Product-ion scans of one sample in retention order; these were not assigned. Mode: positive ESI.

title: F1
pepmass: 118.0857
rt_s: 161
masses: [87.0035,99.9483,100.9984,118.0858]
heights: [35,22,27,100]

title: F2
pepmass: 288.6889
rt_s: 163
masses: [123.1163,201.0379,202.1070,238.9170,243.1483,245.0522,260.9426,264.0862,267.0212,288.6888]
heights: [30,23,100,37,28,26,19,32,33,45]

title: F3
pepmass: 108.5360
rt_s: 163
masses: [89.5059,98.5124,98.5480,98.6783,100.2843]
heights: [35,100,9,11,9]

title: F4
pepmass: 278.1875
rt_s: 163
masses: [116.8580,143.0898,178.0768,217.8976,233.1387,234.0137,250.0473,257.0427,261.1835,262.1385]
heights: [50,100,36,34,50,41,38,45,42,34]

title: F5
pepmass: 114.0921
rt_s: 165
masses: [91.5402,94.0439,103.5030,114.0904]
heights: [27,25,18,100]

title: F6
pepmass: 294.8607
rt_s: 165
masses: [123.1171,145.0441,162.0697,202.1008,226.9548,245.1613,249.1083,251.9907,279.1958,293.1309]
heights: [79,83,60,76,72,65,83,67,100,72]

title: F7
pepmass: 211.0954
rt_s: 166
masses: [105.0350,133.0866,135.1142,149.0585,175.0944,177.1125,194.9319,195.0152,195.1235,197.1224]
heights: [100,54,50,59,34,50,50,36,58,43]

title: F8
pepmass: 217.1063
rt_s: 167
masses: [155.0683,164.9651,165.1234,173.0810,183.0990,201.1113,212.9520,217.1037]
heights: [34,31,28,29,47,42,30,100]

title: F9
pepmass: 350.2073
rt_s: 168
masses: [143.0933,184.1363,202.1075,220.0702,229.1253,243.1481,250.1551,304.9942,307.1136,350.2060]
heights: [23,21,25,36,20,73,61,18,42,100]

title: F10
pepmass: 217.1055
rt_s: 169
masses: [83.0461,155.0388,173.0827,176.9618,183.1019,194.9404,212.9609,217.1040]
heights: [19,34,21,23,14,22,19,100]

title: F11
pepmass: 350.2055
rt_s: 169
masses: [123.1176,202.1070,220.0669,238.0775,243.1438,292.9164,307.1126,322.0790,332.2475,350.2094]
heights: [35,51,29,25,47,26,100,26,27,74]

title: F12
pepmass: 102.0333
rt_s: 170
masses: [79.0192,88.0238,97.0265,100.0278]
heights: [56,100,40,41]

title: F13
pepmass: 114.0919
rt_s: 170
masses: [91.5431,114.0918]
heights: [30,100]

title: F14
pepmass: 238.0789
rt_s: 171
masses: [127.0378,129.0917,133.0884,134.9387,141.0498,152.1537,163.0787,167.9274,169.0396,223.1168]
heights: [61,75,100,12,86,55,98,31,78,59]

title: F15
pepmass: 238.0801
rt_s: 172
masses: [90.9752,125.0603,151.0376,169.0423,170.1192,179.0918,180.9829,196.9216,196.9830,219.0585]
heights: [88,70,70,65,60,92,80,97,100,87]

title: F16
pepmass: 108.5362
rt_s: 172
masses: [78.0001,95.0123,97.5088,98.5120,98.7060]
heights: [26,37,31,100,9]

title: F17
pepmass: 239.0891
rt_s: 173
masses: [88.8902,89.0570,133.0839,160.9254,163.0751,181.0097,181.0498,193.0852,220.0423,239.0915]
heights: [30,34,10,14,34,33,30,23,29,100]

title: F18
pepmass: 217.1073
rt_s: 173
masses: [93.0710,111.0419,139.1111,143.0852,173.0774,183.1342,199.0924,200.9480,201.1763,217.1054]
heights: [51,38,43,53,47,36,39,49,46,100]

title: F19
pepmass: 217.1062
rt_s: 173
masses: [147.0791,157.0303,173.0818,176.9566,181.1194,194.1169,195.0487,199.0896,201.1453,217.1051]
heights: [34,22,25,26,21,26,24,23,29,100]

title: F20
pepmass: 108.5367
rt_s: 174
masses: [89.5060,96.0090,97.5106,98.5119,98.9887,104.3320]
heights: [23,34,29,100,26,15]

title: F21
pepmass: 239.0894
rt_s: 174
masses: [111.1153,117.0925,133.0656,210.0064,221.2264,223.1228,239.0858]
heights: [74,72,64,75,42,47,100]

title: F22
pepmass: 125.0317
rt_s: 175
masses: [75.0111,105.9382,125.0319]
heights: [77,98,100]

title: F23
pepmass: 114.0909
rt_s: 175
masses: [87.1037,114.0910]
heights: [15,100]

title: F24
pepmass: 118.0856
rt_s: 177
masses: [100.9984,108.0169,118.0865]
heights: [4,14,100]

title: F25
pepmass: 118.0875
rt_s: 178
masses: [76.9432,101.0004,108.0148,118.0849]
heights: [21,17,22,100]

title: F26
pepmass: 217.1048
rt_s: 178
masses: [111.0419,125.0603,125.0981,139.0852,143.1163,160.9657,173.0800,201.1142,213.9542,217.1048]
heights: [45,37,100,40,52,63,30,34,46,94]

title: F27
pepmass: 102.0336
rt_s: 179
masses: [84.9555,88.0113,88.0213,91.0302,97.0273,100.0306]
heights: [52,72,100,66,74,80]

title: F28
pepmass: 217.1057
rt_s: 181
masses: [99.0421,111.0566,147.0815,154.9324,155.1081,173.0798,176.0111,183.0992,189.1169,217.1050]
heights: [48,28,29,39,39,30,35,36,22,100]

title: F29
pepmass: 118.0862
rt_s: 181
masses: [79.4340,118.0876]
heights: [10,100]

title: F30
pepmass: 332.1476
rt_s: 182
masses: [107.0707,149.0605,150.0633,156.1100,156.1398,245.1614,266.1678,284.9453,285.1937,293.0934]
heights: [30,100,30,26,30,31,30,24,30,25]

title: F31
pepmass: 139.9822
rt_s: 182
masses: [82.0221,122.9683,139.9832]
heights: [60,45,100]

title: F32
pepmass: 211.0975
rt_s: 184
masses: [93.0672,105.0336,128.1223,133.0839,149.0580,150.0648,151.1084,169.0810,174.1304,175.0971]
heights: [10,40,36,18,100,46,43,19,51,29]

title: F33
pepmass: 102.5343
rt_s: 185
masses: [84.9555,97.0261]
heights: [71,100]

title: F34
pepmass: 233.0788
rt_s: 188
masses: [123.0873,156.0751,173.0826,191.9432,201.1199,215.1335,217.0935,217.1267,233.0770,233.0823]
heights: [41,35,60,57,41,50,48,35,100,30]

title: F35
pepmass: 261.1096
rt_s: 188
masses: [127.0759,151.0767,221.9455,232.9052,237.9686,261.1078]
heights: [44,35,22,5,36,100]

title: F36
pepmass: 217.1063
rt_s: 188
masses: [115.1111,125.0937,191.0574,199.1625,200.0781,217.1077]
heights: [43,59,27,13,51,100]

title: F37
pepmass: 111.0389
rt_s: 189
masses: [79.0163,87.0028,88.0220,96.0059,97.0304,99.0115,108.0189]
heights: [67,98,65,52,100,58,73]

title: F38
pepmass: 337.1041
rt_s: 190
masses: [81.0348,102.0881,123.1145,158.8991,192.1690,256.2561,269.9038,323.2535,335.1414,337.1029]
heights: [52,38,47,34,32,28,31,26,36,100]

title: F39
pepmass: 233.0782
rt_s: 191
masses: [111.0481,112.9944,172.7949,210.9579,217.1036,225.0689,233.0815]
heights: [19,20,32,25,59,25,100]

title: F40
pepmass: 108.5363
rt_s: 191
masses: [86.0086,87.0037,96.0089,97.5146,98.4710,98.5101,99.7892,100.2406,102.5727]
heights: [35,33,22,41,31,100,12,8,5]

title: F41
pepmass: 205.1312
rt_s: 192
masses: [116.9914,123.0885,177.0173,177.1020,178.1193,181.0792,186.9986,189.1579,197.1392,205.1292]
heights: [13,11,7,11,22,11,7,10,11,100]

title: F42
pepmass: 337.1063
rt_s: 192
masses: [125.0336,169.9973,223.0931,237.2209,269.1077,304.0921,319.2843,333.2300,335.1052,337.1028]
heights: [13,13,13,13,13,13,12,23,12,100]

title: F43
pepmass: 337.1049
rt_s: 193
masses: [123.1182,161.1146,163.0736,184.0904,193.1460,202.1050,243.1455,263.1537,316.1485,337.1068]
heights: [20,21,18,18,18,21,18,20,18,100]

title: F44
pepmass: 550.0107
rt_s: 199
masses: [111.9656,115.9574,305.9846,381.9555,452.9254,526.9930,527.4988,531.5283,537.5078,540.5078]
heights: [55,100,56,53,51,56,65,67,59,57]

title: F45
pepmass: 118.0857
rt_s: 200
masses: [107.5155,118.0854]
heights: [20,100]

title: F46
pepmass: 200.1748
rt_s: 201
masses: [146.0443,146.9635,149.8697,156.1390,157.0952,164.9296,176.9725,179.1770,183.1490,184.1548]
heights: [17,15,12,46,12,13,13,19,100,16]

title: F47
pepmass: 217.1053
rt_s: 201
masses: [125.0982,130.0717,153.0895,161.0365,163.0788,173.0773,191.0905,191.9571,199.1346,217.1051]
heights: [38,40,47,43,56,36,43,42,31,100]

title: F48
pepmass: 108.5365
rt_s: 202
masses: [87.0035,88.5082,96.0070,98.5101]
heights: [43,35,22,100]

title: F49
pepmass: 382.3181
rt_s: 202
masses: [102.0882,156.1362,183.1486,184.1493,190.0475,202.1078,236.9271,250.1512,324.1801,325.7211]
heights: [14,43,100,17,16,14,15,14,14,18]

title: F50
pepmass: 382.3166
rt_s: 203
masses: [142.8831,156.1375,183.1507,190.0613,200.1653,223.1288,261.1227,297.8466,299.2514,354.2323]
heights: [9,40,100,12,9,11,9,10,9,12]

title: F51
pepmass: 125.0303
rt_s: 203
masses: [88.9520,89.9391,97.0285,107.0686,107.9405,125.0270]
heights: [81,91,92,71,64,100]

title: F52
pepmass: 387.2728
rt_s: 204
masses: [177.8993,178.1168,196.1386,200.1851,205.1311,206.1376,223.1445,241.1379,256.8327,327.0680]
heights: [6,30,8,7,100,7,8,9,7,7]

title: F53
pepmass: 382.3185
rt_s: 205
masses: [156.1362,157.1450,183.1489,184.1525,202.1079,218.9585,239.0894,295.1902,307.7955,368.1769]
heights: [31,10,100,11,10,9,10,18,12,13]

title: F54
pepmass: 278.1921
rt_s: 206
masses: [125.0337,176.0111,194.0311,194.9821,220.9279,237.2639,238.0362,239.1109,242.9503,278.1889]
heights: [18,25,29,24,32,24,20,21,25,100]

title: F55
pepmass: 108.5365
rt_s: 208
masses: [86.9998,90.9487,98.0120]
heights: [74,83,100]

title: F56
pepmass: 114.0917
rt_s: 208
masses: [82.5396,93.5030,114.0930]
heights: [44,49,100]

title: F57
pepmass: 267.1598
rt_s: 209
masses: [93.0729,108.0851,126.0582,132.9852,161.0313,208.9245,226.9638,251.1709,259.0483,267.1563]
heights: [60,29,39,41,28,47,49,57,39,100]

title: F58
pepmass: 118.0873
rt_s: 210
masses: [100.0218,100.0735,113.9686,114.0514,118.0857]
heights: [26,19,18,29,100]

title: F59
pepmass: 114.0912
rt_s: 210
masses: [82.5288,82.5974,114.0910]
heights: [19,12,100]

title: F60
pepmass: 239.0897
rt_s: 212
masses: [131.9694,133.0840,135.1167,149.0579,163.0725,173.0775,195.1015,204.1962,223.2031,239.0927]
heights: [39,33,30,46,33,34,35,36,48,100]

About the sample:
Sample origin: Homo sapiens
Acquired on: maXis
Extract: ethanol-water (1:1)
Material: skin swab
Method: C18 reverse phase, ESI positive, maXis
Clinical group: healthy
Data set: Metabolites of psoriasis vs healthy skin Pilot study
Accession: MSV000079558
